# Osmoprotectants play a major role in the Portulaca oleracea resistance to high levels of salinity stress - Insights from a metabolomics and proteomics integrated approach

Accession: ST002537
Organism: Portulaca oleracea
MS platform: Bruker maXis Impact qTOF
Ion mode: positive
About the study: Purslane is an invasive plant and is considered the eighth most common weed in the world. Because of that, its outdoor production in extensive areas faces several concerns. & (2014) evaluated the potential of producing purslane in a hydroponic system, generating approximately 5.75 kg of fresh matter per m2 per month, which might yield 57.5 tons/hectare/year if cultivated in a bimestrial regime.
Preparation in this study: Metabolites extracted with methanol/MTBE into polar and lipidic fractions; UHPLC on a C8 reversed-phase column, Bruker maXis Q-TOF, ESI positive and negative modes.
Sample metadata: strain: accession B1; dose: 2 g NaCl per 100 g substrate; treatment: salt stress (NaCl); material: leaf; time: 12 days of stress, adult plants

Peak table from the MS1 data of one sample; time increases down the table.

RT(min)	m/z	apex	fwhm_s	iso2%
16.86	491.841	9.1e2	9	-
16.87	739.541	9.1e2	37	-
16.87	751.539	8.3e2	11	-
16.88	623.036	8.8e2	15	-
16.88	410.388	8.4e2	12	-
16.89	929.764	9.6e2	8	-
16.91	924.807	2.3e3	10	-
16.91	896.647	9.1e2	18	-
16.92	810.760	2.2e3	25	36
16.92	945.736	1.4e3	11	-
16.92	867.625	9.3e2	16	-
16.92	430.915	8.7e2	4	-
16.92	642.805	8.5e2	5	-
16.92	356.910	8.2e2	9	-
16.93	778.572	8.2e2	4	-
16.93	1013.232	8.2e2	19	-
16.94	984.901	2.0e3	19	44
16.94	723.021	8.9e2	5	-
16.95	800.752	1.5e3	12	-
16.95	669.621	1.2e3	9	-
16.95	707.578	1.0e3	7	-
16.95	877.803	9.2e2	8	-
16.95	700.845	8.5e2	7	-
16.97	815.714	9.0e2	19	-
16.97	762.718	1.4e3	13	-
16.97	806.724	8.2e2	8	-
16.99	367.116	1.0e3	32	-
17.00	825.776	9.1e2	4	-
17.00	797.584	8.4e2	11	-
17.01	810.084	1.1e3	9	-
17.01	355.013	9.9e2	3	-
17.01	763.720	9.8e2	10	-
17.01	778.237	8.8e2	26	-
17.01	781.064	8.6e2	16	-
17.01	297.244	8.6e2	5	-
17.02	837.778	1.5e3	32	-
17.02	681.497	1.0e3	4	-
17.02	327.010	1.2e3	47	-
17.03	700.512	9.2e2	10	-
17.03	820.743	8.3e2	5	-
17.05	894.321	9.2e2	4	-
17.05	858.709	8.8e2	9	-
17.06	369.353	1.1e3	16	-
17.07	816.930	8.7e2	17	-
17.07	324.154	1.1e3	11	-
17.07	299.260	9.6e2	6	-
17.08	951.841	1.1e3	9	-
17.08	549.409	1.1e3	17	-
17.10	654.337	9.6e2	19	-
17.11	841.730	9.3e2	15	-
17.11	877.802	8.8e2	13	-
17.11	839.106	8.4e2	30	-
17.12	950.839	1.3e3	12	-
17.14	898.727	8.3e2	3	-
17.15	836.775	2.4e3	31	-
17.15	857.706	1.3e3	26	-
17.15	461.366	1.1e3	44	-
17.15	430.245	8.7e2	16	-
17.17	423.401	9.1e2	20	-
17.17	664.469	1.0e3	23	-
17.18	881.755	8.6e2	12	-
17.19	300.897	9.3e2	24	-
17.20	810.085	8.8e2	7	-
17.21	906.766	2.3e3	12	-
17.21	903.818	1.1e3	13	-
17.21	874.971	9.0e2	11	-
17.22	834.759	8.3e2	3	-
17.23	505.857	1.1e3	14	-
17.24	907.770	1.6e3	5	-
17.26	897.147	1.1e3	18	-
17.26	433.333	8.8e2	9	-
17.27	862.792	2.0e3	22	-
17.28	896.647	1.1e3	7	-
17.28	816.933	9.2e2	6	-
17.29	834.761	9.4e2	9	-
17.30	701.704	1.4e3	13	-
17.30	836.279	1.4e3	11	-
17.30	356.911	1.1e3	24	-
17.30	700.845	9.4e2	5	-
17.30	482.408	8.8e2	22	-
17.31	297.244	9.5e2	17	-
17.31	883.722	1.1e3	15	-
17.31	781.064	9.8e2	13	-
17.31	438.382	9.0e2	11	-
17.31	751.745	8.3e2	6	-
17.32	925.667	1.0e3	10	-
17.33	721.630	1.2e3	12	-
17.33	705.653	1.1e3	13	-
17.33	505.858	8.5e2	3	-
17.34	706.657	9.4e2	7	-
17.35	722.633	9.0e2	8	-
17.35	470.334	8.7e2	5	-
17.36	483.497	1.2e3	8	-
17.36	700.701	2.0e3	11	-
17.36	681.498	1.0e3	21	-
17.36	430.916	8.8e2	4	-
17.38	863.796	1.2e3	32	-
17.38	361.030	8.8e2	10	-
17.39	339.347	1.4e3	7	-
17.39	750.738	1.2e3	14	-
17.40	704.638	1.2e3	16	-
17.40	430.247	8.6e2	16	-
17.40	387.989	8.6e2	3	-
17.40	304.898	8.6e2	16	-
17.40	926.171	8.3e2	8	-
17.40	642.807	8.2e2	3	-
17.41	710.687	1.4e3	15	-
17.41	453.788	8.6e2	11	-
17.42	780.562	1.3e3	19	-
17.43	838.604	8.2e2	20	-
17.45	703.633	1.0e3	25	-
17.46	934.886	1.3e3	25	-
17.46	731.616	9.3e2	12	-
17.46	849.780	8.6e2	4	-
17.47	339.345	1.1e3	4	-
17.49	719.605	1.5e3	25	-
17.49	826.783	1.2e3	17	-
17.50	399.393	8.4e2	17	-
17.51	306.144	2.1e3	63	-
17.51	935.889	1.1e3	25	-
17.51	829.732	1.6e3	13	-
17.51	306.896	1.3e3	83	-
17.53	845.705	1.9e3	20	-
17.54	931.778	1.2e3	13	-
17.54	983.711	9.8e2	4	-
17.56	698.678	1.3e3	24	-
17.56	739.543	1.0e3	14	-
17.56	846.709	1.3e3	25	-
17.56	297.245	9.3e2	15	-
17.56	810.084	8.4e2	5	-
17.56	871.579	8.4e2	25	-
17.56	290.184	8.2e2	8	-
17.57	1010.918	9.8e2	9	-
17.58	852.799	1.6e3	15	-
17.58	758.554	8.6e2	8	-
17.59	461.366	1.1e3	43	-
17.60	947.754	1.7e3	12	-
17.60	830.734	8.9e2	12	-
17.60	700.847	8.8e2	9	-
17.61	565.595	1.9e3	15	-
17.61	855.748	1.9e3	14	-
17.61	582.622	1.1e3	13	-
17.62	777.904	9.7e2	10	-
17.62	491.842	9.6e2	38	-
17.62	751.542	8.2e2	3	-
17.63	369.354	1.4e3	67	-
17.63	587.577	1.1e3	11	-
17.63	378.904	9.5e2	3	-
17.63	896.647	9.4e2	32	-
17.64	839.106	8.9e2	29	-
17.65	549.410	1.2e3	41	-
17.65	603.551	1.1e3	13	-
17.65	719.861	8.9e2	8	-
17.65	723.020	8.5e2	4	-
17.66	531.856	9.0e2	27	-
17.66	1045.830	9.0e2	11	-
17.66	441.301	9.0e2	22	-
17.66	888.807	9.9e2	22	-
17.66	662.152	8.3e2	3	-
17.66	867.626	8.2e2	16	-
17.67	469.332	1.8e3	68	-
17.67	430.247	1.0e3	22	-
17.67	820.744	8.3e2	5	-
17.68	1043.826	2.1e3	10	-
17.68	925.667	1.0e3	11	-
17.68	505.858	9.8e2	32	-
17.69	954.690	1.1e3	16	-
17.70	367.116	1.3e3	19	-
17.70	894.323	8.5e2	6	-
17.70	797.585	8.2e2	6	-
17.71	1027.850	1.4e3	11	-
17.71	482.408	9.0e2	28	-
17.71	960.900	8.4e2	20	-
17.73	1024.902	1.5e3	11	-
17.74	681.497	8.7e2	18	-
17.74	470.337	8.1e2	5	-
17.76	816.600	8.2e2	6	-
17.76	811.678	1.8e3	12	-
17.76	795.706	1.1e3	15	-
17.77	690.623	1.7e3	13	-
17.77	790.748	1.4e3	13	-
17.77	835.943	9.0e2	3	-
17.77	664.471	8.5e2	7	-
17.77	715.642	8.2e2	3	-
17.78	832.730	1.1e3	10	-
17.78	948.790	9.6e2	11	-
17.79	395.370	1.7e3	12	-
17.79	297.242	1.2e3	6	-
17.79	871.579	9.5e2	7	-
17.80	695.578	9.6e2	14	-
17.80	983.709	8.6e2	6	-
17.81	811.797	2.1e3	8	-
17.81	831.725	1.8e3	12	-
17.81	897.148	8.6e2	11	-
17.81	712.555	1.4e3	9	-
17.81	815.750	1.3e3	11	-
17.81	1012.732	8.4e2	23	-
17.82	838.791	1.4e3	34	-
17.82	710.687	8.8e2	23	-
17.83	300.897	9.5e2	38	-
17.83	836.280	8.8e2	6	-
17.84	339.348	1.2e3	23	-
17.85	838.604	1.3e3	11	-
17.86	675.609	1.0e3	27	-
17.86	692.586	8.3e2	12	-
17.86	839.794	8.2e2	4	-
17.86	545.512	1.7e3	10	-
17.86	780.561	9.2e2	27	-
17.87	899.741	1.8e3	15	-
17.87	522.601	9.6e2	44	-
17.87	378.903	9.6e2	16	-
17.89	356.912	1.3e3	42	-
17.90	752.043	9.4e2	16	-
17.90	623.035	9.0e2	10	-
17.91	758.890	1.1e3	60	-
17.91	883.768	1.1e3	13	-
17.91	836.280	1.1e3	4	-
17.91	810.760	9.5e2	16	-
17.92	862.795	9.0e2	4	-
17.92	297.244	8.8e2	38	-
17.93	834.718	1.4e3	10	-
17.93	371.103	9.5e2	9	-
17.93	739.543	8.7e2	17	-
17.94	882.766	2.2e3	15	-
17.94	691.585	1.2e3	38	-
17.94	361.030	9.7e2	36	-
17.94	367.115	8.8e2	10	-
17.94	810.085	8.7e2	23	-
17.95	797.587	9.8e2	5	-
17.95	874.790	9.1e2	22	-
17.95	388.257	8.2e2	16	-
17.96	587.362	1.1e3	77	-
17.96	700.512	9.6e2	10	-
17.96	984.212	8.3e2	20	-
17.97	900.805	8.6e2	12	-
17.97	794.779	8.6e2	11	-
17.98	913.675	9.5e2	3	-
17.98	835.720	9.0e2	10	-
17.99	907.778	2.3e3	13	-
17.99	926.170	9.2e2	16	-
18.00	457.261	2.3e3	62	-
18.00	952.839	1.8e3	10	-
18.00	897.148	1.0e3	17	-
18.00	855.635	9.9e2	26	-
18.01	345.134	1.7e3	77	-
18.01	973.768	1.1e3	9	-
18.01	353.268	8.2e2	4	-
18.01	700.848	8.9e2	18	-
18.02	925.757	1.5e3	13	-
18.02	739.877	9.2e2	9	-
18.03	868.128	1.1e3	47	-
18.03	909.787	8.2e2	7	-
18.04	825.831	1.4e3	17	-
18.04	719.860	8.3e2	4	-
18.05	654.336	9.4e2	18	-
18.06	358.370	1.3e3	14	-
18.06	845.754	1.2e3	20	-
18.06	367.116	1.1e3	15	-
18.06	839.795	9.8e2	17	-
18.06	957.796	8.5e2	6	-
18.06	410.389	1.5e3	25	-
18.06	867.626	1.1e3	25	-
18.06	1041.753	9.4e2	4	-
18.07	829.785	1.3e3	15	-
18.07	681.497	9.3e2	22	-
18.07	1070.773	8.3e2	6	-
18.08	722.520	8.7e2	6	-
18.10	826.833	8.2e2	7	-
18.11	824.826	2.0e3	19	-
18.11	436.281	1.6e3	6	-
18.11	809.582	9.8e2	33	-
18.11	987.919	8.6e2	11	-
18.11	623.036	8.4e2	21	-
18.12	811.680	8.5e2	6	-
18.12	961.905	8.3e2	9	-
18.13	864.807	1.2e3	22	-
18.13	828.787	1.2e3	13	-
18.13	954.689	8.7e2	14	-
18.13	308.196	8.4e2	8	-
18.13	871.720	8.2e2	5	-
18.15	790.749	1.4e3	11	-
18.15	960.901	1.1e3	20	-
18.15	981.823	9.4e2	6	-
18.16	839.108	1.0e3	4	-
18.16	531.857	9.1e2	3	-
18.16	470.335	8.4e2	20	-
18.16	816.933	1.0e3	6	-
18.17	777.901	9.9e2	14	-
18.20	865.810	9.4e2	10	-
18.20	758.889	9.3e2	14	-
18.21	710.597	1.2e3	10	-
18.21	587.363	1.1e3	16	-
18.21	693.497	8.8e2	10	-
18.22	709.594	1.4e3	18	-
18.22	304.898	1.4e3	17	-
18.22	324.154	1.2e3	69	-
18.22	986.916	1.1e3	16	-
18.22	868.125	1.1e3	7	-
18.22	441.301	8.4e2	15	-
18.23	362.928	1.4e3	14	-
18.24	430.915	9.6e2	19	-
18.25	970.777	2.1e3	20	-
18.25	925.669	1.0e3	28	-
18.25	368.425	8.8e2	4	-
18.26	705.642	1.9e3	17	-
18.26	727.575	9.7e2	18	-
18.26	482.409	8.9e2	13	-
18.28	928.840	1.9e3	18	-
18.28	393.299	1.1e3	97	-
18.29	485.306	1.4e3	72	-
18.31	929.841	1.4e3	17	-
18.31	446.891	9.7e2	5	-
18.31	695.578	1.2e3	12	-
18.31	712.556	1.2e3	24	-
18.32	967.828	1.2e3	23	-
18.32	950.773	9.0e2	16	-
18.33	933.795	1.0e3	7	-
18.33	344.230	9.0e2	15	-
18.34	987.753	1.5e3	18	-
18.35	949.769	1.8e3	15	-
18.35	505.857	1.0e3	18	-
18.36	711.552	1.9e3	22	-
18.36	316.871	1.3e3	19	-
18.38	395.370	1.1e3	33	-
18.39	923.017	1.1e3	114	-
18.40	436.281	8.6e2	6	-
18.42	495.834	8.8e2	4	-
18.48	345.134	1.1e3	9	-
18.48	368.884	9.8e2	10	-
18.51	471.871	1.1e3	24	-
18.51	531.856	2.4e3	3	-
18.51	379.017	2.3e3	3	-
18.51	513.845	2.0e3	3	-
18.51	485.816	1.5e3	2	-
18.51	503.824	1.4e3	3	-
18.51	487.814	1.2e3	2	-
18.51	428.801	1.2e3	2	-
18.51	588.725	1.1e3	3	-
18.51	297.880	1.0e3	17	-
18.51	469.803	9.7e2	2	-
18.51	426.806	9.5e2	9	-
18.52	322.953	1.6e3	3	-
18.52	470.813	1.1e3	3	-
18.52	495.835	1.0e3	11	-
18.52	691.625	9.8e2	3	-
18.52	297.243	8.6e2	7	-
18.53	430.247	1.1e3	41	-
18.54	490.810	1.1e3	3	-
18.56	300.897	1.8e3	37	-
18.58	322.829	1.0e3	19	-
18.61	506.855	8.2e2	4	-
18.61	368.885	8.6e2	9	-
18.61	970.773	8.3e2	4	-
18.63	503.825	9.4e2	4	-
18.63	1521.982	8.4e2	30	-
18.65	388.257	1.1e3	52	-
18.65	382.840	1.0e3	8	-
18.67	306.854	2.0e3	30	-
18.68	426.805	1.0e3	12	-
18.71	521.774	9.0e2	4	-
18.71	371.229	1.0e3	4	-
18.76	491.841	1.5e3	37	-
18.78	362.926	9.2e2	8	-
18.84	322.830	8.6e2	11	-
18.85	294.922	1.4e3	4	-
18.86	289.180	9.3e2	6	-
18.88	371.229	8.4e2	3	-
18.93	310.915	8.6e2	31	-
18.95	381.300	8.4e2	8	-
18.96	477.827	9.1e2	6	-
18.97	306.143	9.0e2	13	-
19.05	393.299	8.6e2	6	-
19.05	353.270	1.1e3	4	-
19.10	495.836	1.4e3	32	-
19.15	294.881	1.6e3	14	-
19.16	315.160	8.9e2	15	-
19.17	306.144	1.2e3	14	-
19.19	468.393	1.3e3	12	-
19.20	1521.984	1.2e3	28	-
19.20	482.409	9.2e2	9	-
19.20	548.404	8.2e2	4	-
19.21	310.913	1.3e3	3	-
19.22	586.363	8.8e2	12	-
19.24	362.868	1.2e3	78	-
19.24	604.840	8.9e2	5	-
19.25	490.862	1.1e3	28	-
19.25	306.856	8.5e2	4	-
19.26	345.143	1.1e3	12	-
19.26	322.917	1.0e3	41	-
19.26	438.382	9.4e2	13	-
19.29	531.854	8.2e2	6	-
19.31	300.898	1.1e3	14	-
19.31	308.197	8.3e2	3	-
19.32	372.890	9.4e2	12	-
19.35	330.177	8.4e2	4	-
19.38	297.244	1.0e3	4	-
19.42	371.231	9.6e2	21	-
19.43	354.286	8.4e2	3	-
19.44	294.881	1.0e3	20	-
19.44	306.855	8.8e2	8	-
